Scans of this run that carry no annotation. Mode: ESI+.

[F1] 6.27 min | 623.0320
245.9204;0.05 269.9231;0.04 287.9346;0.06 289.9312;0.08 290.9142;0.05
291.9264;0.06 311.9361;0.04 329.9463;0.06 331.9423;0.14 333.9404;0.05
351.9512;0.10 352.9343;0.04 353.9461;0.05 373.9581;0.04 391.9662;0.04
393.9628;0.27 395.9584;0.05 413.9702;0.17 415.9670;0.13 455.9819;0.20
457.9766;0.07 475.9888;0.24 477.9847;0.37 478.9796;0.06 540.0032;1.00
541.0055;0.10 558.0140;0.31 623.0308;0.84

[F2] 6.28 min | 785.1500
194.9809;0.01 357.0476;0.01 523.4706;0.01 783.5559;0.02 785.1492;1.00

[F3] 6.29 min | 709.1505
209.0586;0.01 223.0479;0.01 355.0552;0.01 356.0571;0.01 707.1690;0.03
707.4296;0.01 707.5012;0.01 709.1495;1.00

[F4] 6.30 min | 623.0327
125.9644;0.03 269.9225;0.04 287.9341;0.06 289.9303;0.07 290.9135;0.05
311.9374;0.03 329.9480;0.05 331.9444;0.13 333.9395;0.05 349.9568;0.03
351.9501;0.11 352.9348;0.04 353.9466;0.06 373.9570;0.05 393.9647;0.21
395.9578;0.05 413.9692;0.15 415.9663;0.15 455.9812;0.18 457.9792;0.06
475.9895;0.21 477.9858;0.39 478.9861;0.05 540.0042;1.00 541.0052;0.09
558.0159;0.31 623.0317;0.78

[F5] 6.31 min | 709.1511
299.0450;0.01 300.0470;0.01 301.0442;0.01 356.0553;0.01 357.0565;0.01
519.2551;0.01 537.4791;0.01 707.1846;0.01 707.4954;0.01 709.1491;1.00

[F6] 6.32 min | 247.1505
98.0309;0.05 107.0306;0.06 120.0532;0.09 124.0598;1.00 126.0668;0.03
148.0626;0.28 153.0393;0.03 154.0499;0.11 165.0910;0.09

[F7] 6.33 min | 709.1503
223.0450;0.01 225.0231;0.01 299.0482;0.01 300.0454;0.01 301.0454;0.01
355.0623;0.01 357.0600;0.01 358.0602;0.01 707.1725;0.02 709.1499;1.00

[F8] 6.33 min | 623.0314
125.9642;0.05 269.9234;0.05 287.9333;0.05 289.9290;0.08 290.9154;0.05
291.9259;0.05 311.9344;0.04 329.9490;0.04 331.9434;0.11 333.9413;0.04
351.9512;0.10 353.9470;0.05 373.9577;0.04 393.9636;0.22 395.9590;0.04
413.9701;0.15 415.9657;0.14 455.9823;0.21 457.9773;0.06 475.9900;0.22
477.9850;0.40 478.9868;0.04 540.0045;1.00 541.0062;0.10 558.0156;0.34
623.0329;0.93

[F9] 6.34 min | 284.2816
85.0327;0.04 88.0429;0.12 95.0540;0.04 97.0694;0.05 102.0625;0.08
107.0558;0.05 114.0615;0.04 268.9688;0.03 284.2813;1.00

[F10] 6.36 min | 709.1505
223.0462;0.01 300.0520;0.01 301.0506;0.01 355.0579;0.01 356.0621;0.01
357.0634;0.02 358.0610;0.01 359.0182;0.01 691.1443;0.01 692.1363;0.01
707.1874;0.03 709.1496;1.00

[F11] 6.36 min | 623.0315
125.9644;0.04 269.9209;0.04 287.9348;0.05 289.9308;0.07 291.9270;0.05
329.9476;0.04 331.9426;0.14 333.9384;0.05 351.9505;0.10 373.9534;0.04
393.9639;0.24 395.9577;0.04 413.9694;0.16 415.9660;0.14 455.9814;0.19
457.9782;0.06 475.9876;0.20 477.9844;0.42 540.0031;1.00 541.0037;0.10
558.0140;0.31 623.0312;0.93

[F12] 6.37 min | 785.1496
194.9831;0.02 361.0249;0.01 523.4712;0.02 767.1313;0.01 785.1486;1.00

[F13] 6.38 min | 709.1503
223.0444;0.01 299.0462;0.01 355.0623;0.01 357.0500;0.01 358.0593;0.01
362.0164;0.01 381.2913;0.01 431.0800;0.01 691.1402;0.01 692.1357;0.01
693.1338;0.01 694.1360;0.01 705.5140;0.02 706.5372;0.01 707.1845;0.04
707.5065;0.01 709.1494;1.00

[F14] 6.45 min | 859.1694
859.1686;1.00

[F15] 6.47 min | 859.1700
299.0470;0.03 857.2006;0.03 859.1716;1.00

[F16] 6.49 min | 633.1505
73.0120;0.01 223.0453;0.02 224.0468;0.01 225.0299;0.01 225.0437;0.01
226.0310;0.01 227.0237;0.01 283.0346;0.01 284.9938;0.01 285.9966;0.01
286.9960;0.01 299.0500;0.02 300.0518;0.01 301.0472;0.01 302.0455;0.01
355.0601;0.02 356.0610;0.02 357.0592;0.04 358.0580;0.01 359.0577;0.01
360.0195;0.01 361.0172;0.01 373.0856;0.01 431.0805;0.01 631.4772;0.02
633.1500;1.00

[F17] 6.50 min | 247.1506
70.0291;0.03 83.0263;0.05 103.0223;0.04 107.0314;0.09 120.0524;0.10
124.0595;1.00 125.0635;0.03 148.0616;0.28 154.0495;0.05 165.0887;0.10

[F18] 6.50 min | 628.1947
73.0121;0.08 149.0204;0.07 167.0320;0.07 207.0139;0.06 223.0458;0.53
224.0469;0.13 225.0253;0.32 226.0247;0.08 266.9841;0.13 281.0376;0.17
284.9958;0.50 285.9973;0.10 286.9924;0.07 299.0494;0.52 300.0501;0.16
301.0495;0.08 303.0082;0.05 341.0073;0.08 355.0596;1.00 356.0603;0.46
357.0576;0.22 359.0185;0.27 360.0191;0.09 361.0192;0.05 371.0920;0.17
372.0912;0.08 373.0783;0.06 429.0818;0.08

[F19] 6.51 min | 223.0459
73.0112;0.05 132.9868;0.04 136.9822;0.02 150.9994;0.06 169.0109;0.09
170.9924;0.03 178.9425;0.02 180.9599;0.03 189.0015;0.03 190.9808;0.63
191.9811;0.08 192.9778;0.07 194.9756;0.03 196.9545;0.05 207.0132;0.64
208.0132;0.06 208.9928;1.00 209.9929;0.11 210.9895;0.08 214.9666;0.06

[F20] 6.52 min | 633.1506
73.0123;0.01 167.0330;0.01 223.0455;0.03 224.0478;0.01 225.0278;0.02
226.0269;0.01 227.0243;0.01 266.9855;0.01 268.9837;0.01 282.0403;0.01
283.0337;0.01 284.9963;0.03 285.9965;0.02 286.9943;0.02 299.0508;0.03
300.0505;0.02 301.0466;0.02 302.0466;0.01 355.0602;0.04 356.0614;0.03
357.0590;0.06 358.0582;0.02 359.0202;0.01 360.0206;0.01 361.0167;0.01
373.0893;0.01 431.0813;0.01 633.1502;1.00

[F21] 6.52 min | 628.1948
73.0120;0.10 149.0201;0.07 167.0327;0.08 207.0137;0.05 223.0458;0.56
224.0467;0.11 225.0255;0.31 226.0262;0.06 266.9844;0.13 281.0376;0.14
284.9963;0.48 285.9974;0.12 286.9941;0.06 297.0690;0.05 299.0493;0.52
300.0504;0.17 301.0475;0.08 341.0078;0.07 355.0605;1.00 356.0613;0.41
357.0590;0.21 358.0592;0.05 359.0192;0.28 360.0203;0.10 371.0923;0.17
372.0933;0.07 373.0772;0.05 429.0818;0.08

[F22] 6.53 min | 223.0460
73.0121;0.04 132.9866;0.03 150.9997;0.07 169.0121;0.09 189.0019;0.03
190.9804;0.62 191.9803;0.05 192.9793;0.06 194.9750;0.03 196.9548;0.06
207.0132;0.61 208.0132;0.07 208.9928;1.00 209.9936;0.10 210.9899;0.09
214.9670;0.04

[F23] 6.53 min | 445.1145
73.0123;0.33 91.0254;0.13 147.0413;0.25 149.0199;0.66 150.0198;0.09
151.0185;0.05 167.0320;0.65 168.0354;0.09 169.0292;0.05 207.0135;0.12
223.0455;0.08 225.0251;0.63 226.0270;0.15 227.0209;0.08 239.0775;0.05
284.9967;0.07 299.0496;0.12 300.0460;0.05 324.9756;0.25 325.9739;0.07
341.0074;0.43 342.0088;0.14 342.9902;0.25 343.9875;0.11 359.0193;1.00
360.0201;0.40 361.0166;0.23 362.0144;0.04

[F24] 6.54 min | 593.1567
73.0123;0.20 91.0255;0.09 147.0405;0.10 149.0205;0.25 167.0325;0.28
221.0660;0.20 222.0671;0.07 225.0253;0.07 239.0786;0.48 240.0792;0.12
266.9839;0.31 267.9859;0.07 268.9670;0.07 281.0378;0.17 284.9968;0.98
285.9973;0.28 286.9950;0.15 299.0490;0.69 300.0509;0.17 301.0489;0.09
303.0078;0.09 344.9672;0.11 355.0601;1.00 356.0602;0.37 357.0583;0.21
400.9784;0.10 418.9883;0.17 419.9906;0.09

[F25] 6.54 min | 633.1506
73.0123;0.01 149.0197;0.01 167.0324;0.01 223.0454;0.03 224.0467;0.01
225.0284;0.03 226.0266;0.01 227.0235;0.01 266.9851;0.01 268.9817;0.01
281.0378;0.01 283.0349;0.01 284.9962;0.03 285.9971;0.02 286.9939;0.03
299.0500;0.03 300.0501;0.02 301.0479;0.03 343.0054;0.01 355.0604;0.04
356.0608;0.03 357.0591;0.07 358.0586;0.02 359.0189;0.01 360.0198;0.01
361.0177;0.02 373.0907;0.01 633.1502;1.00

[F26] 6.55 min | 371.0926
73.0123;0.23 91.0260;0.08 149.0201;0.09 150.9995;0.03 167.0333;0.10
169.0127;0.06 225.0254;0.06 248.9736;0.02 250.9524;0.05 265.0053;0.07
266.9846;0.46 267.9845;0.10 268.9647;0.38 269.9642;0.08 270.9625;0.05
281.0372;0.15 282.0379;0.03 283.0173;0.14 284.0168;0.04 284.9962;1.00
285.9965;0.21 286.9934;0.14 299.0491;0.41 300.0497;0.11 301.0479;0.06
303.0085;0.09 304.0085;0.02 355.0603;0.06

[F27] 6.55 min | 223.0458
73.0121;0.05 132.9870;0.03 150.9999;0.07 162.9459;0.03 164.9622;0.02
169.0125;0.10 170.9924;0.02 178.9424;0.02 180.9583;0.02 189.0007;0.04
190.9803;0.67 191.9809;0.07 192.9784;0.07 194.9753;0.03 196.9549;0.07
207.0133;0.66 208.0135;0.06 208.9928;1.00 209.9927;0.12 210.9899;0.10
214.9671;0.04

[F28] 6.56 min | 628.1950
73.0123;0.09 149.0203;0.07 167.0327;0.08 207.0132;0.06 223.0459;0.52
224.0465;0.13 225.0258;0.35 226.0266;0.07 266.9850;0.14 281.0374;0.16
284.9962;0.47 285.9969;0.12 286.9950;0.07 297.0692;0.06 299.0493;0.53
300.0500;0.17 301.0476;0.09 303.0085;0.05 341.0080;0.08 355.0602;1.00
356.0609;0.41 357.0583;0.21 359.0187;0.26 360.0198;0.09 371.0925;0.17
372.0935;0.07 373.0786;0.05 429.0818;0.08

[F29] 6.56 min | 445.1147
73.0120;0.32 91.0259;0.11 147.0407;0.25 148.0417;0.04 149.0201;0.63
150.0219;0.10 167.0327;0.61 168.0336;0.08 207.0136;0.11 223.0452;0.08
225.0251;0.70 226.0268;0.12 227.0066;0.06 227.0213;0.06 239.0769;0.05
284.9973;0.08 299.0492;0.12 324.9758;0.19 325.9755;0.06 326.9740;0.05
341.0070;0.39 342.0087;0.12 342.9892;0.26 343.9876;0.11 344.9839;0.07
359.0187;1.00 360.0189;0.33 361.0167;0.20

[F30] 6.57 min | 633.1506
73.0125;0.01 149.0199;0.01 167.0326;0.01 223.0459;0.03 224.0467;0.01
225.0274;0.03 226.0276;0.01 227.0232;0.01 266.9840;0.01 268.9811;0.01
281.0378;0.01 283.0351;0.01 284.9963;0.03 285.9964;0.02 286.9940;0.03
299.0492;0.03 300.0500;0.02 301.0473;0.03 302.0486;0.01 355.0603;0.04
356.0604;0.03 357.0581;0.06 358.0588;0.02 359.0189;0.01 360.0188;0.01
361.0178;0.02 373.0879;0.01 633.1501;1.00

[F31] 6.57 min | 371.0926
73.0122;0.21 91.0259;0.09 132.9866;0.02 149.0203;0.09 150.9995;0.04
167.0330;0.12 169.0116;0.06 225.0251;0.07 250.9512;0.05 265.0049;0.05
266.9843;0.47 267.9849;0.08 268.9646;0.36 269.9648;0.07 270.9613;0.05
281.0374;0.11 282.0374;0.03 283.0182;0.15 284.0178;0.04 284.9962;1.00
285.9964;0.20 286.9944;0.17 299.0493;0.44 300.0508;0.08 301.0464;0.07
303.0085;0.10 304.0092;0.02 355.0595;0.04

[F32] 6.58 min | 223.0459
73.0121;0.06 132.9872;0.03 151.0006;0.07 162.9471;0.02 164.9622;0.03
169.0121;0.09 170.9921;0.02 178.9441;0.02 180.9586;0.02 189.0017;0.04
190.9807;0.69 191.9810;0.06 192.9776;0.06 194.9752;0.03 196.9559;0.06
207.0131;0.63 208.0137;0.07 208.9927;1.00 209.9929;0.13 210.9900;0.09
214.9672;0.04

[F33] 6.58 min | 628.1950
73.0122;0.09 149.0201;0.07 167.0328;0.08 207.0130;0.06 223.0457;0.52
224.0466;0.12 225.0258;0.32 226.0258;0.07 266.9843;0.15 281.0374;0.15
284.9962;0.44 285.9968;0.13 286.9944;0.07 299.0493;0.52 300.0499;0.16
301.0471;0.08 341.0074;0.08 355.0603;1.00 356.0608;0.41 357.0583;0.22
358.0574;0.05 359.0193;0.26 360.0197;0.10 361.0171;0.05 371.0921;0.15
372.0926;0.06 373.0780;0.05 429.0819;0.08

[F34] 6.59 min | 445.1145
73.0121;0.27 91.0247;0.13 147.0412;0.23 148.0417;0.05 149.0205;0.58
150.0212;0.08 167.0326;0.72 168.0341;0.11 207.0132;0.12 223.0455;0.07
225.0249;0.73 226.0258;0.13 227.0209;0.09 239.0789;0.04 266.9844;0.04
281.0363;0.04 284.9964;0.11 299.0489;0.08 324.9752;0.18 325.9748;0.07
341.0079;0.30 342.0078;0.14 342.9883;0.28 343.9867;0.12 344.9825;0.06
359.0190;1.00 360.0198;0.29 361.0166;0.20

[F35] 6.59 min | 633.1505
73.0118;0.01 149.0204;0.01 167.0329;0.01 223.0456;0.04 224.0461;0.02
225.0299;0.03 226.0266;0.01 227.0225;0.01 266.9837;0.01 268.9821;0.01
281.0381;0.01 283.0356;0.01 284.9958;0.03 285.9966;0.02 286.9942;0.03
299.0497;0.03 300.0505;0.02 301.0472;0.04 302.0471;0.01 355.0596;0.04
356.0603;0.04 357.0582;0.08 358.0586;0.02 359.0189;0.01 360.0189;0.01
361.0171;0.02 373.0893;0.01 633.1496;1.00

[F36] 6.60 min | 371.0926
73.0120;0.26 91.0255;0.11 149.0204;0.10 151.0012;0.03 167.0331;0.12
169.0130;0.05 225.0245;0.05 250.9524;0.06 265.0048;0.05 266.9842;0.47
267.9843;0.12 268.9646;0.36 269.9636;0.08 270.9603;0.05 281.0374;0.13
282.0389;0.03 283.0181;0.15 284.0180;0.04 284.9958;1.00 285.9963;0.24
286.9943;0.17 299.0486;0.39 300.0512;0.11 301.0470;0.07 303.0065;0.11
304.0089;0.03 355.0582;0.05 368.4154;0.03

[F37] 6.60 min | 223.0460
73.0122;0.04 91.0252;0.02 132.9864;0.03 150.9996;0.04 162.9463;0.02
169.0118;0.09 178.9422;0.02 189.0016;0.03 190.9807;0.64 191.9802;0.07
192.9787;0.04 194.9745;0.02 196.9557;0.05 198.9695;0.02 207.0131;0.53
208.0132;0.06 208.9927;1.00 209.9936;0.10 210.9909;0.09 214.9675;0.04

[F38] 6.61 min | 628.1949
73.0120;0.10 149.0201;0.07 167.0325;0.08 207.0134;0.06 223.0458;0.54
224.0462;0.13 225.0256;0.37 226.0259;0.08 266.9845;0.14 281.0375;0.16
284.9967;0.51 285.9965;0.13 286.9949;0.09 297.0680;0.06 299.0493;0.58
300.0500;0.15 301.0465;0.09 303.0074;0.06 341.0081;0.08 355.0599;1.00
356.0607;0.37 357.0590;0.23 359.0193;0.29 360.0199;0.10 371.0915;0.16
372.0921;0.05 373.0767;0.06 429.0811;0.08

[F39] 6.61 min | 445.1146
73.0120;0.65 91.0265;0.22 147.0412;0.43 149.0195;0.75 150.0219;0.14
167.0320;0.82 168.0329;0.17 207.0150;0.22 223.0480;0.20 225.0241;0.81
226.0241;0.26 239.0780;0.08 266.9859;0.12 281.0356;0.07 284.9945;0.27
299.0471;0.14 300.0543;0.09 324.9748;0.20 341.0074;0.41 342.0072;0.10
342.9902;0.40 343.9885;0.11 344.9730;0.18 355.0607;0.09 359.0176;1.00
360.0184;0.36 361.0205;0.32 443.3249;0.10

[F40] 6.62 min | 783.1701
223.0477;0.01 224.0434;0.01 299.0496;0.01 301.0452;0.01 343.0082;0.01
353.1429;0.01 355.0602;0.03 356.0603;0.01 357.0539;0.01 358.0619;0.01
359.0175;0.01 361.0151;0.01 429.0892;0.01 523.4667;0.02 524.4688;0.02
633.1487;0.01 634.1555;0.01 635.1631;0.01 781.1898;0.02 783.1700;1.00

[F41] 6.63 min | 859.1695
149.0197;0.01 299.0487;0.01 355.0594;0.02 361.0105;0.01 489.0493;0.01
633.1514;0.02 635.1372;0.02 842.1514;0.01 843.1551;0.01 857.1857;0.01
859.1707;1.00

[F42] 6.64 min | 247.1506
98.0316;0.04 107.0305;0.12 120.0525;0.11 124.0594;1.00 125.0627;0.05
148.0614;0.24 154.0486;0.03 165.0897;0.07

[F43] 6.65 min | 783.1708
223.0461;0.01 224.0469;0.01 225.0451;0.01 299.0471;0.01 300.0523;0.01
301.0458;0.01 355.0585;0.01 356.0643;0.01 357.0585;0.02 358.0583;0.01
359.0210;0.01 431.0821;0.01 523.4681;0.01 524.4766;0.01 781.1985;0.01
783.1706;1.00

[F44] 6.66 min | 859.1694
184.8674;0.02 359.0237;0.01 360.0124;0.01 675.1141;0.01 857.1903;0.01
857.6322;0.01 859.1689;1.00

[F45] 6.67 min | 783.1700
225.0383;0.01 299.0494;0.01 300.0483;0.01 355.0583;0.02 356.0628;0.02
357.0564;0.02 358.0578;0.01 359.0198;0.01 523.4728;0.01 524.4705;0.01
781.1979;0.02 783.1703;1.00

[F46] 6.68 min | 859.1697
355.0580;0.01 357.0550;0.01 359.0240;0.02 361.0245;0.01 431.0916;0.01
601.0833;0.01 634.1605;0.01 675.1111;0.01 677.1097;0.01 857.1853;0.02
859.1686;1.00

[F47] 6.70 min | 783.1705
223.0446;0.01 301.0459;0.01 355.0607;0.01 356.0583;0.01 357.0573;0.02
523.4705;0.03 524.4719;0.01 766.1522;0.01 781.2003;0.03 783.1705;1.00

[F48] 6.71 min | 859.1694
359.0406;0.02 857.1876;0.08 859.1687;1.00

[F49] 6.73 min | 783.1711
184.0538;0.01 223.0464;0.01 285.0038;0.01 355.0598;0.01 356.0569;0.01
357.0606;0.02 359.0175;0.01 360.0135;0.01 393.2886;0.01 394.2908;0.01
413.2638;0.01 414.2584;0.01 430.0782;0.01 431.0813;0.01 523.4682;0.04
524.4737;0.02 765.1672;0.01 767.1644;0.01 781.1984;0.05 781.5374;0.01
783.1722;1.00

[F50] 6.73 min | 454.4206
71.0501;0.03 82.0324;0.02 85.0695;0.05 93.0383;0.05 121.0733;0.11
138.1018;0.74 139.0853;0.05 139.1049;0.11 166.0996;0.57 167.1027;0.09
184.1123;0.62 184.8662;0.03 185.1151;0.05 268.2867;0.20 269.2875;0.08
270.3007;1.00 271.3046;0.21 272.3106;0.04 338.3246;0.02 352.3473;0.02
408.4124;0.24 409.4131;0.10 413.2549;0.03 436.4070;0.16 437.4112;0.03

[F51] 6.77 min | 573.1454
90.9443;0.02 123.0109;0.02 184.8738;0.03 225.0235;0.03 226.0291;0.03
237.0620;0.06 238.0608;0.03 239.0595;0.05 265.0934;0.02 283.0331;0.03
285.9961;0.02 299.0475;0.07 300.0500;0.02 301.0451;0.06 302.0551;0.02
355.0596;0.03 357.0598;0.03 417.0327;0.02 570.3993;0.02 570.5692;0.02
571.2300;0.02 571.4130;0.06 571.4717;0.07 573.1445;1.00

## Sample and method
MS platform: impact HD
Sample: run type: pooled QC
Project: Human Skin Microbiome Isolates
Tags: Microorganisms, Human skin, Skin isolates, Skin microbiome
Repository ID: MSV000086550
